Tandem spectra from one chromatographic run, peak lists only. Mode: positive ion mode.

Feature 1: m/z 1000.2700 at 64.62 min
237.019 100
239.077 52
238.069 48
981.934 23
838.748 20
982.902 12
837.840 12
313.090 11
311.034 10
431.163 10
357.052 10
240.044 10
609.257 10
939.942 9
447.142 9
373.078 9
461.178 9
312.016 8
837.006 8
342.071 7
610.211 6
207.010 6

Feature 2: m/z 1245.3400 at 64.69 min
1024.972 100
770.466 93
640.549 91
1227.271 90
1199.229 84
857.569 82
824.814 81
818.425 77
1228.079 72
618.515 72
1209.329 70
917.807 60
1004.148 60
1185.060 58
989.317 55
1172.310 54
1126.819 52
795.950 49
870.914 41
922.856 40
764.704 39
588.510 37

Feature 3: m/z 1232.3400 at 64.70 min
445.214 100
371.209 75
1214.302 64
266.944 62
429.331 54
979.783 40
926.118 38
938.796 35
791.927 34
1039.808 34
741.346 32
1073.178 31
1214.912 30
281.098 29
1187.985 29
325.067 29
485.178 26
1033.776 25
1058.322 25
868.039 24
1175.633 24
679.445 24

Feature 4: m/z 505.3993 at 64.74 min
487.471 100
283.091 67
281.092 46
417.073 40
460.403 35
488.363 24
469.472 19
282.084 19
343.100 17
489.081 16
459.724 15
416.271 15
221.101 14
449.421 13
223.034 12
445.414 11
415.116 11
123.132 8
447.446 8
421.262 7
431.345 7
393.334 7

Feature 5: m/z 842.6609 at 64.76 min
183.995 100
657.607 23
824.873 8
757.558 7
783.685 7
784.774 4
701.793 4
782.761 3

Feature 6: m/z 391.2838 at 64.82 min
279.044 100
148.950 94
113.055 33
260.978 23
166.950 21
71.099 14
373.244 9

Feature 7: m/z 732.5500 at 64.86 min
184.035 100
591.624 22
364.283 14
714.685 10
420.300 7
392.326 6
369.406 4
184.862 3
715.593 3

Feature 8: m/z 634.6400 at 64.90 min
265.272 100
264.269 82
268.300 48
266.275 31
616.638 29
283.283 24
282.279 20
253.272 13
252.269 11
286.310 8
284.286 7
634.645 5
254.276 3
369.392 3

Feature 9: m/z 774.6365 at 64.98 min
184.013 100
633.648 41
731.575 12
756.699 10
390.250 6
650.600 3

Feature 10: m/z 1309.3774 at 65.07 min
1261.272 100
356.147 20
430.091 12
503.129 12
429.063 11
1274.536 11
578.305 8
1245.283 7
355.071 6
577.271 5
1292.275 4
340.923 3
726.834 3
328.019 3

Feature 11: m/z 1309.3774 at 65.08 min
1260.344 100
429.053 15
356.255 15
503.129 11
355.151 8
1258.918 7
577.340 6
816.209 5
1066.716 5
326.082 5
578.135 4
342.003 3
758.866 3

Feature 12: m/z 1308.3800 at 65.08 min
1259.279 100
1273.495 20
429.095 14
355.134 12
371.273 9
848.606 6
503.157 5
576.997 5
725.214 4
946.729 4
1276.304 4
518.345 4
829.476 4
1277.120 3
944.108 3
1290.535 3

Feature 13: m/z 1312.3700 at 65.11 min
1263.469 100
1262.766 90
1277.394 46
597.738 43
1247.496 42
506.130 39
355.258 37
429.177 37
341.061 22
431.173 21
341.929 18
504.203 15
1080.149 13
1294.980 13
915.964 10
361.101 10
295.104 9
1261.194 7
962.784 7
445.288 5

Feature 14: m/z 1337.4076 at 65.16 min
1275.407 100
429.120 71
431.127 50
355.975 42
1278.047 36
430.215 33
1261.394 32
1260.561 31
505.193 30
340.962 29
1007.571 26
1302.725 26
354.975 25
341.996 23
308.983 21
1037.710 20
503.173 20
1243.997 17
1131.631 16
504.086 13
577.187 13
444.691 11

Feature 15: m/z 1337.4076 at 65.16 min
429.133 100
1274.411 78
355.042 76
430.154 64
503.183 45
356.081 43
1163.481 41
445.253 40
446.123 37
1260.338 34
673.645 31
686.332 29
1112.347 28
324.986 27
504.175 26
342.130 24
281.083 21
341.100 21
327.054 19
577.360 13
520.269 12
371.187 11

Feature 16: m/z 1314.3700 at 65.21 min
1314.364 100
1264.828 2
1279.500 2
1265.466 2
1297.159 1
591.927 1
431.960 1
281.034 1
583.121 1
610.425 1

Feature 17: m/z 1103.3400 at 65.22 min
237.079 100
238.080 32
239.076 24
223.063 8
163.060 7
311.096 5
149.043 3

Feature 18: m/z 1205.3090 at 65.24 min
371.193 100
355.113 72
429.071 63
356.055 49
445.223 41
430.263 38
341.091 34
431.178 29
342.985 28
446.141 28
357.042 27
267.024 25
371.987 24
281.037 23
447.226 21
503.180 14
505.233 14
782.760 13
521.233 12
325.056 11
1098.030 10
342.136 10

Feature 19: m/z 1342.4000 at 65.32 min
1084.992 100
375.232 90
980.850 89
1324.351 86
431.287 85
1279.526 82
432.090 77
699.337 68
983.401 68
356.951 63
1265.424 59
833.480 59
1282.495 58
327.055 58
1278.567 51
503.527 51
1307.060 51
1210.174 49
1233.414 49
1325.118 47
445.115 47
325.998 46

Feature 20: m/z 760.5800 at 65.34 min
184.007 100
619.642 29
392.322 15
742.735 10
369.370 5
505.161 5
743.718 5
184.870 4
364.398 4
281.045 4

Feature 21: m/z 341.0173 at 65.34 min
323.249 100
281.276 83
325.032 79
325.965 45
295.230 38
305.123 37
322.244 29
324.201 27
299.224 23
267.127 22
123.109 17
139.037 15
193.144 15
183.188 14
109.114 14
227.178 13
137.070 13
209.022 13
167.114 12
223.252 12
100.125 12
249.300 11

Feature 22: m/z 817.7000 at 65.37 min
184.009 100
185.038 20
799.746 17
676.753 16
186.002 5
632.562 4
798.730 3

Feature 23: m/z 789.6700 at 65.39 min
183.968 100
184.921 11
771.700 11
604.551 11
789.674 6
648.732 4

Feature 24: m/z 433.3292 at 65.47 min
289.073 100
275.099 91
141.097 61
127.115 56
85.105 35
320.983 28
293.109 27
307.130 23
322.971 22
148.963 18
99.075 15
415.335 12
344.996 7
210.937 5
318.936 5
416.319 4
414.494 3

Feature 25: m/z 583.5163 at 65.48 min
285.174 100
267.191 58
523.407 41
327.124 40
565.422 37
566.497 15
520.483 10
525.381 9
538.489 8
527.409 6
213.011 5
502.557 4
537.457 4
175.107 4
255.139 4
465.360 3
297.152 3
509.374 3
547.332 3
269.228 3
211.129 3
484.492 3

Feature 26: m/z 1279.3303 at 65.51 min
357.164 100
445.071 95
341.074 79
1262.505 77
429.123 73
371.159 72
431.051 67
355.079 54
446.166 54
430.105 51
519.000 47
342.998 45
504.240 36
324.990 34
356.145 32
342.025 29
1094.216 25
447.073 25
281.031 23
327.057 23
729.504 22
373.116 21

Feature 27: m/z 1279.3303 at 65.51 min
355.163 100
445.070 94
1279.316 83
446.136 70
430.215 58
341.106 55
371.114 52
356.145 49
429.172 37
519.289 31
325.040 23
504.218 21
456.447 20
266.984 19
520.229 19
342.069 18
327.076 17
1139.613 15
372.045 15
900.347 14
503.331 13
1191.145 12

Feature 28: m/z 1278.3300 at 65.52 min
445.079 100
355.004 73
340.992 56
429.030 51
371.153 46
1278.338 37
1260.190 29
503.195 28
281.096 26
519.235 17
325.099 11
1220.198 10
266.937 10
1049.129 7
326.954 7
1218.146 6
562.772 6
1106.136 6
1074.166 6
1219.348 5
1261.124 5
1019.964 5

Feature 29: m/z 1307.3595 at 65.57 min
355.117 100
445.268 83
1289.076 82
429.217 74
341.062 56
281.970 47
371.134 34
1149.187 34
544.907 32
1232.762 31
336.171 30
1289.748 28
1166.131 26
682.678 23
342.294 22
1136.192 22
930.682 21
446.241 21
267.251 20
1065.528 20
882.655 18
265.185 18

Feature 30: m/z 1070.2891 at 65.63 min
237.022 100
238.014 31
311.153 16
355.027 13
356.109 13
371.174 11
429.081 9
459.239 9
385.137 9
445.142 8
281.121 8
1052.920 8
756.366 8
312.067 8
341.021 8
608.277 7
266.998 7
372.111 6
607.275 6
503.210 6
534.145 5
446.136 5

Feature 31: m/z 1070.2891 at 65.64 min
237.001 100
355.017 20
311.140 18
429.058 13
371.060 12
681.265 8
385.126 8
459.150 8
533.180 7
607.171 7
341.019 6
280.941 6
445.201 6
1052.003 5
503.205 5
266.988 4
755.217 4
1038.290 4
325.052 3
1052.988 3

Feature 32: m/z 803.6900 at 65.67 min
183.963 100
785.730 17
184.907 16
662.622 13
784.759 7
759.578 5
760.673 5
185.969 5

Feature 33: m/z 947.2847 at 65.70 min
929.112 100
883.956 82
591.679 35
837.946 31
930.068 28
912.042 27
677.459 25
866.061 25
903.072 22
708.556 20
888.996 20
710.363 19
709.502 19
760.527 18
785.837 18
669.598 18
586.341 18
664.650 17
729.952 16
915.661 15
659.692 14
631.304 13

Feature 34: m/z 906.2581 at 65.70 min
355.070 100
359.029 82
221.084 64
341.018 59
149.045 47
299.062 45
225.043 43
281.051 40
285.010 34
429.089 31
239.095 29
415.037 17
400.985 15
167.055 10
344.976 9
418.996 8
266.999 6
475.004 5
147.066 5
295.103 5
207.032 4
326.966 3

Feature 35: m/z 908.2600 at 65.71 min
355.070 100
221.084 88
359.028 80
149.045 80
341.018 61
225.043 57
299.062 57
357.067 53
361.026 47
356.070 46
281.051 43
285.009 42
239.095 39
360.029 38
343.016 29
342.018 27
429.089 26
431.087 23
300.062 21
222.084 19
301.059 18
430.089 17

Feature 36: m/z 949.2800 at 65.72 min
931.903 100
864.747 59
930.833 55
838.908 33
640.592 32
535.373 29
837.891 26
921.069 26
635.880 20
862.005 18
852.011 16
889.181 16
741.917 14
613.633 14
934.297 14
824.700 14
886.050 13
858.220 13
519.453 13
837.116 13
907.810 12
813.848 10

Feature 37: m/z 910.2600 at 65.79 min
357.067 100
221.084 89
361.026 88
149.045 79
355.069 75
356.070 65
359.030 64
225.043 57
343.015 57
360.028 48
299.061 48
223.080 44
431.085 41
239.094 40
281.051 40
341.017 38
222.084 38
301.058 36
227.039 33
362.026 33
283.049 32
287.006 31

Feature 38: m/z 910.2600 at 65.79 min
431.127 100
430.103 53
432.107 52
357.081 48
429.086 41
433.090 36
355.113 32
343.022 27
356.104 26
342.026 16
358.109 16
341.046 16
359.087 12
283.102 10
344.034 8
281.101 7
505.109 7
269.031 7
892.790 7
893.393 6
282.130 6
267.006 5

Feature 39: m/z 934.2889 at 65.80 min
915.919 100
355.151 71
898.614 37
849.865 31
429.069 30
916.820 27
889.106 22
607.516 20
636.644 20
729.434 18
608.630 18
601.681 18
577.659 16
591.214 16
651.467 16
341.047 15
310.139 14
733.423 13
751.988 13
802.668 13
502.940 12
281.093 12

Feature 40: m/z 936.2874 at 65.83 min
919.047 100
634.538 91
890.205 79
304.033 75
266.906 64
878.485 51
787.634 46
696.980 40
667.474 37
429.021 37
849.795 36
635.370 35
508.388 29
358.264 27
841.921 22
357.051 21
305.915 21
355.199 18
899.743 16
206.072 16
638.496 15
431.068 9

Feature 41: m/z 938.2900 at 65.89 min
920.763 100
919.763 80
305.956 62
877.854 48
640.511 42
878.628 22
307.055 18
884.474 18
819.621 17
820.896 15
681.513 14
894.902 14
879.517 12
432.191 11
893.286 11
843.550 11
836.616 10
289.893 10
639.411 10
685.460 10
602.352 9
603.382 9

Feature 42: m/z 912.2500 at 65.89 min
357.067 100
361.026 88
149.045 78
221.084 71
358.068 65
223.080 63
343.015 61
359.062 55
356.070 49
301.058 46
362.026 46
363.023 45
225.042 43
355.069 43
151.041 42
283.047 41
222.084 36
227.039 36
360.030 35
344.015 34
287.007 32
345.012 31

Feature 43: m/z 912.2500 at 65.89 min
431.081 100
433.054 92
432.076 91
912.242 58
357.044 57
359.044 37
430.111 35
358.048 35
434.042 31
342.980 27
356.053 24
429.086 21
343.978 21
895.129 19
355.045 19
345.047 16
435.058 15
283.001 13
341.997 12
341.032 10
360.015 9
268.951 9

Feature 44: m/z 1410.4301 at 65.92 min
1348.055 100
1097.016 77
341.172 70
1184.382 64
1392.348 58
600.680 43
1212.281 42
1248.216 17

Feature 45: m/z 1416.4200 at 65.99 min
1398.326 100
1380.425 83
981.830 62
1164.902 53
879.857 37
1353.524 36
829.362 33
1300.154 32
1398.975 24
1210.387 19
1014.107 15
1272.513 15

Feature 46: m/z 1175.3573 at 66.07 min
237.079 100
238.079 21
239.076 11
223.063 6
311.097 5
163.060 4

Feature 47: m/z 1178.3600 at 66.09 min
237.079 100
238.079 38
239.075 31
163.060 6
223.063 6
311.098 6
240.077 5
149.044 4
312.097 4

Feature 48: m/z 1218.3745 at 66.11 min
1200.221 100
837.389 82
1158.186 78
590.489 77
325.034 66
863.006 62
1201.581 61
1144.721 59
1102.697 58
611.850 56
445.305 48
879.623 45
1045.068 42
371.208 41
849.625 38
816.299 38
1186.061 35
1061.108 35
1146.212 34
697.602 34
797.067 33
519.232 32

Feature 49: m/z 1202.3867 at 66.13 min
1126.225 100
1185.036 23
429.338 14
1173.279 14
838.768 11
788.465 10
1186.291 8
681.208 8
1072.971 8
1145.291 8
1143.282 7
1094.494 7
810.837 7
894.851 7
621.480 7
641.493 6
738.652 6
1158.252 6
634.101 6
311.101 6
837.901 6
1080.154 6

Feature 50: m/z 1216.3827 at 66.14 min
1199.337 100
1156.998 92
1137.158 77
1173.158 74
982.191 56
1119.417 55
625.374 53
1155.334 43
1047.552 42
635.465 37
826.667 37
963.989 37
1143.158 30
1175.859 30
471.524 30
1114.594 27
533.389 25
601.947 24
611.348 23
998.042 23
937.733 21
837.726 19

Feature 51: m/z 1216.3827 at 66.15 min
1156.115 100
1198.316 96
1181.008 92
1173.969 81
565.182 77
1100.316 71
1048.059 62
1072.920 61
943.028 60
958.634 57
1103.132 57
715.846 53
909.693 48
1084.177 44
697.605 43
463.416 42
939.694 41
1189.216 38
1138.054 36
651.636 34
657.591 32
968.122 31

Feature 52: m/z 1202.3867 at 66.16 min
1125.535 100
1184.357 42
1202.400 37
837.846 19
355.175 18
1166.972 16
429.282 15
1124.822 12
503.299 12
1172.400 12
1185.201 11
1051.025 11
903.356 10
1123.959 9
281.152 9
886.812 9
554.418 9
607.233 9
1019.801 8
500.456 8
1159.198 8
535.585 8

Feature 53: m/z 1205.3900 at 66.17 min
1128.333 100
1187.069 38
1121.077 29
889.688 28
789.643 28
946.056 27
953.630 23
446.040 23
869.074 22
642.733 22
1072.737 21
1161.381 21
984.065 20
445.207 20
1145.861 18
552.814 17
503.289 14
505.361 13
838.889 13
856.072 13
816.404 13
1188.144 12

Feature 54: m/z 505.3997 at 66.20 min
487.592 100
283.047 75
460.190 49
281.111 31
417.128 30
282.017 28
447.330 22
488.462 19
489.113 17
221.184 13
469.557 13
442.442 10
445.504 10
223.138 9
343.170 9
375.435 9
431.402 9
486.547 8
461.184 8
418.118 8
477.942 8
496.436 7

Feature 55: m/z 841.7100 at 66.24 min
184.015 100
781.693 98
656.627 62
823.805 37
782.696 27
780.668 19
756.588 13
655.689 6
657.689 6
794.730 5
822.872 5
783.674 3
824.730 3

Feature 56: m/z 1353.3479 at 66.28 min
1166.403 100
1336.495 88
501.278 60
1196.070 56
1266.383 44
760.595 43
796.174 43
634.320 41
699.838 37
602.629 35
1213.221 31
1099.395 30
1240.299 30
1100.630 16

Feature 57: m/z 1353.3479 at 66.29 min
355.125 100
429.148 83
445.225 54
371.126 41
446.093 39
341.034 38
342.009 33
1335.172 31
356.139 22
430.101 20
325.116 18
372.159 15
504.179 13
326.214 11
519.280 11
1319.732 10
1293.093 8
503.259 8
280.984 8
807.803 7
1295.487 7
963.485 7

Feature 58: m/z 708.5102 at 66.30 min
551.328 100
495.266 82
607.390 52
184.073 11
663.453 8
439.203 6

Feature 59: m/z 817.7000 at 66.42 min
184.047 100
185.034 20
799.777 20
798.719 9
186.046 4

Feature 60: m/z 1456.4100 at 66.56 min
1438.512 100
759.665 49
853.171 48
539.535 44
1412.419 40
1424.527 38
878.953 30
852.377 29
845.526 22
1426.558 18
613.903 17
854.654 17
1242.289 12
883.816 11

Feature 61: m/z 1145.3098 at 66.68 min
237.079 100
238.079 21
239.076 12
223.063 9
311.098 4

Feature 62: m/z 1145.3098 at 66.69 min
237.068 100
311.064 46
239.151 27
355.241 27
238.056 23
429.121 22
371.143 18
445.164 17
683.324 16
609.370 16
281.055 13
340.990 13
312.139 13
1113.433 12
831.356 12
431.143 12
447.212 11
459.242 11
1114.381 11
533.267 11
313.154 9
460.218 9

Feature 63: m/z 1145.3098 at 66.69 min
237.043 100
311.118 41
238.010 29
429.034 26
355.136 24
371.144 21
608.249 17
312.128 15
430.090 14
534.194 12
682.219 12
356.169 12
756.316 11
459.173 10
341.016 10
830.309 10
681.286 10
372.045 9
446.181 9
385.097 9
520.212 9
533.229 8

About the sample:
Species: Mus musculus
Mass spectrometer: LTQ Orbitrap Velos
Material: lung
Method: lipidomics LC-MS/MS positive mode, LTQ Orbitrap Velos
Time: 4 days
Dataset: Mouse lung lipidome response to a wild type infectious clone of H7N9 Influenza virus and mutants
